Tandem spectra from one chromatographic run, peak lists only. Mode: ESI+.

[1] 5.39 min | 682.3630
[57.0705,5%]
[67.9971,2%]
[83.0499,4%]
[91.0544,3%]
[92.0217,5%]
[147.1176,3%]
[183.8307,3%]
[227.2803,3%]
[297.3260,13%]
[436.6934,3%]
[445.5330,3%]
[449.1475,18%]
[581.2407,15%]
[636.0903,3%]
[637.3045,100%]
[638.3057,12%]
[682.3598,29%]

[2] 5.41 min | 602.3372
[81.0191,69%]
[94.0268,26%]
[108.0420,6%]
[122.0576,4%]
[136.0731,6%]
[150.0890,11%]
[164.1049,8%]
[178.1198,9%]
[184.0731,3%]
[192.1352,8%]
[206.1510,10%]
[217.0178,99%]
[220.1673,8%]
[221.1747,82%]
[222.1801,13%]
[248.1619,5%]
[249.1705,3%]
[250.1774,100%]
[251.1806,3%]
[266.1725,37%]
[362.3015,15%]
[406.2922,13%]
[408.3075,15%]

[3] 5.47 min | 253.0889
[59.0611,100%]
[108.9268,30%]
[116.9681,50%]
[126.9370,5%]
[132.9627,9%]
[150.9554,3%]
[168.9838,20%]
[195.0359,50%]

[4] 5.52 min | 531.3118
[92.0201,3%]
[104.1075,2%]
[119.0854,16%]
[217.0178,100%]
[337.2841,13%]
[404.2007,2%]

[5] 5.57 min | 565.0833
[89.0603,7%]
[116.9682,59%]
[118.9837,4%]
[133.0866,3%]
[134.9782,2%]
[152.9887,2%]
[159.0153,4%]
[184.8562,3%]
[192.8975,2%]
[195.0360,100%]
[196.0389,3%]
[268.9496,5%]
[310.9967,5%]
[329.0073,9%]
[353.0435,3%]
[371.0539,78%]
[372.0568,5%]

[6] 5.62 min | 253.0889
[59.0612,100%]
[108.9268,29%]
[116.9681,45%]
[126.9368,6%]
[132.9629,9%]
[168.9839,20%]
[193.0021,3%]
[195.0360,51%]
[211.0302,3%]

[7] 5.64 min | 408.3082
[57.0705,3%]
[67.0547,2%]
[69.0706,2%]
[73.0289,4%]
[81.0191,100%]
[81.0705,4%]
[85.1016,3%]
[89.0601,8%]
[92.0223,6%]
[94.0268,39%]
[95.0345,3%]
[95.0858,3%]
[105.0705,2%]
[108.0422,13%]
[109.1015,3%]
[122.0578,4%]
[133.0866,4%]
[136.0733,9%]
[137.0812,2%]
[150.0891,11%]
[151.0966,3%]
[164.1044,14%]
[178.1201,14%]
[179.1250,2%]
[192.1359,11%]
[206.1515,11%]
[215.0021,4%]
[221.1747,75%]
[222.1803,3%]
[248.1607,7%]
[250.1775,79%]
[251.1811,3%]
[264.1934,3%]
[266.1722,20%]
[362.3030,4%]
[363.3109,4%]

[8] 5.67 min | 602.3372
[81.0191,41%]
[94.0267,16%]
[104.1072,4%]
[108.0421,5%]
[122.0576,3%]
[136.0731,2%]
[150.0887,5%]
[164.1046,5%]
[178.1202,5%]
[184.0739,4%]
[206.1516,7%]
[217.0177,100%]
[220.1668,6%]
[221.1747,50%]
[222.1801,6%]
[236.1613,2%]
[250.1773,49%]
[266.1721,17%]
[294.1662,3%]
[362.3018,9%]

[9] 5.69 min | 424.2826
[96.9929,8%]
[159.0276,100%]
[160.0320,7%]
[222.1253,2%]
[237.1484,18%]
[266.1511,3%]

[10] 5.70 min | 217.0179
[80.9484,11%]
[92.0206,13%]
[95.9798,3%]
[127.1164,3%]
[134.1655,4%]
[217.0179,100%]

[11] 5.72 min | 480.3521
[59.0611,1%]
[67.0275,4%]
[71.0861,1%]
[83.0222,1%]
[89.0601,1%]
[95.0220,24%]
[95.0859,2%]
[110.0328,6%]
[114.9136,2%]
[124.0482,42%]
[139.0590,15%]
[182.0647,61%]
[183.0727,19%]
[217.0180,2%]
[439.1383,4%]
[480.3519,100%]

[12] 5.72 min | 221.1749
[81.0191,100%]
[90.9771,8%]
[91.0548,2%]
[94.0268,67%]
[95.0346,10%]
[98.9758,9%]
[105.0698,2%]
[108.0423,11%]
[116.9859,7%]
[118.9840,16%]
[119.0496,3%]
[119.0857,3%]
[122.0578,6%]
[136.0733,11%]
[150.0891,10%]
[158.0122,2%]
[161.0309,8%]
[164.1047,11%]
[178.1201,15%]
[192.1360,5%]

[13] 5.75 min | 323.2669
[62.9825,14%]
[69.0706,2%]
[83.0222,100%]
[92.0190,3%]
[92.0249,3%]
[97.1018,2%]
[240.2683,18%]
[263.2337,13%]
[282.2790,12%]
[283.2756,6%]
[323.2667,54%]

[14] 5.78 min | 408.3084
[52.9862,4%]
[67.0213,3%]
[71.0860,4%]
[81.0191,100%]
[81.0705,8%]
[94.0267,48%]
[108.0424,6%]
[108.1457,4%]
[136.0732,7%]
[150.0886,9%]
[164.1043,15%]
[178.1199,9%]
[206.1521,6%]
[217.0193,5%]
[221.1748,75%]
[250.1776,83%]
[266.1722,23%]
[303.8183,5%]
[347.2946,6%]
[389.3037,9%]
[400.6629,5%]

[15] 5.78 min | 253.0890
[59.0612,100%]
[108.9269,8%]
[116.9682,35%]
[168.9841,6%]
[195.0361,44%]

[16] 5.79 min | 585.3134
[59.0612,3%]
[92.0224,3%]
[116.9682,69%]
[134.9785,3%]
[195.0362,100%]
[196.0397,3%]
[217.0183,3%]
[299.1387,15%]

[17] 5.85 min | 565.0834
[59.0612,4%]
[89.0603,8%]
[104.1072,2%]
[116.9682,59%]
[118.9841,4%]
[133.0859,4%]
[134.9785,2%]
[159.0148,4%]
[184.0733,2%]
[184.8560,3%]
[195.0361,100%]
[268.9503,7%]
[310.9963,6%]
[329.0067,8%]
[353.0432,3%]
[370.4308,2%]
[371.0542,71%]
[372.0583,4%]

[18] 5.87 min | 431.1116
[57.0706,2%]
[60.0816,3%]
[71.0859,3%]
[85.0651,3%]
[90.9772,2%]
[116.9682,100%]
[134.9787,8%]
[195.0361,66%]
[196.0410,2%]
[237.0825,64%]
[237.1044,3%]
[269.1163,2%]
[297.2794,4%]

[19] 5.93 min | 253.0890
[59.0612,100%]
[108.9268,30%]
[116.9682,39%]
[126.9371,5%]
[132.9629,9%]
[150.9556,3%]
[168.9839,19%]
[193.0026,4%]
[195.0361,43%]

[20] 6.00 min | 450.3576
[57.0706,3%]
[59.0612,15%]
[60.0816,100%]
[71.0862,6%]
[92.0225,3%]
[149.0232,19%]
[167.0338,3%]
[170.0925,3%]

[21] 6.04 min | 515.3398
[57.0707,4%]
[59.0612,100%]
[60.0816,8%]
[71.0862,5%]
[92.0206,3%]
[111.0444,3%]
[129.0549,2%]
[289.1009,2%]
[345.1613,8%]
[401.2235,18%]
[457.2861,13%]

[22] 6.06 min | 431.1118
[60.0816,3%]
[92.0200,7%]
[116.9681,100%]
[134.9785,9%]
[152.9899,3%]
[195.0361,85%]
[196.0396,2%]
[237.0826,71%]

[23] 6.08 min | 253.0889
[59.0612,100%]
[108.9268,29%]
[116.9682,43%]
[126.9374,6%]
[132.9630,9%]
[168.9837,20%]
[195.0361,48%]

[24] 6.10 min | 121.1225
[53.0031,98%]
[59.0499,58%]
[60.0452,100%]
[60.0532,97%]
[61.0291,69%]
[65.0391,45%]
[92.0201,89%]

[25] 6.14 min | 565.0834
[89.0602,8%]
[116.9682,67%]
[118.9838,4%]
[133.0863,3%]
[134.9787,2%]
[159.0146,3%]
[161.0304,2%]
[184.8554,3%]
[192.8976,2%]
[195.0360,100%]
[196.0390,3%]
[268.9493,6%]
[310.9969,6%]
[329.0073,10%]
[371.0541,81%]
[372.0586,4%]
[547.3322,2%]

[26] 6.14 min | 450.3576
[59.0612,20%]
[60.0816,100%]
[71.0861,7%]
[73.0290,3%]
[89.0602,3%]
[149.0232,24%]
[167.0339,5%]
[405.3615,3%]

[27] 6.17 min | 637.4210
[57.0707,4%]
[92.0205,19%]
[116.9683,9%]
[182.0973,5%]
[195.0369,19%]
[198.1151,9%]
[199.1243,5%]
[225.1024,9%]
[253.1328,5%]
[367.8685,4%]
[450.6797,4%]
[463.3689,53%]
[507.3574,14%]
[551.3816,8%]
[581.2433,8%]
[595.3734,67%]
[596.3765,5%]
[637.4202,100%]

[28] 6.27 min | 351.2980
[58.0658,3%]
[83.0222,100%]
[83.0608,6%]
[83.0860,2%]
[92.0194,8%]
[92.0256,3%]
[95.0859,2%]
[105.0707,3%]
[108.0810,3%]
[109.0451,9%]
[118.0652,2%]
[123.0245,9%]
[127.0498,2%]
[133.1036,6%]
[138.0716,6%]
[150.0715,6%]
[162.0718,3%]
[171.1204,3%]
[179.0973,3%]
[191.0975,9%]
[212.0859,7%]
[239.0976,2%]
[253.1131,4%]
[266.1105,2%]
[268.2998,6%]
[280.1241,4%]
[281.1327,10%]
[291.2659,18%]
[311.3054,2%]
[324.1503,59%]
[351.2980,76%]

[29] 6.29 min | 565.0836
[89.0602,9%]
[116.9682,65%]
[118.9838,3%]
[133.0858,3%]
[134.9787,3%]
[159.0149,3%]
[184.8558,3%]
[195.0361,100%]
[196.0399,3%]
[268.9492,8%]
[310.9966,6%]
[329.0071,9%]
[353.0431,3%]
[371.0542,64%]
[372.0579,2%]

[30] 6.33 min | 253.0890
[59.0612,100%]
[108.9268,31%]
[116.9682,43%]
[126.9375,5%]
[132.9629,9%]
[150.9558,4%]
[168.9837,21%]
[193.0031,3%]
[195.0361,41%]

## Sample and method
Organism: Homo sapiens
Acquired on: Q-Exactive MS
Study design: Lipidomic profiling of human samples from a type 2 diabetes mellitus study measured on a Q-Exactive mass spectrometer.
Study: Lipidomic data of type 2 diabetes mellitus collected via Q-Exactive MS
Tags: metabolomics
MassIVE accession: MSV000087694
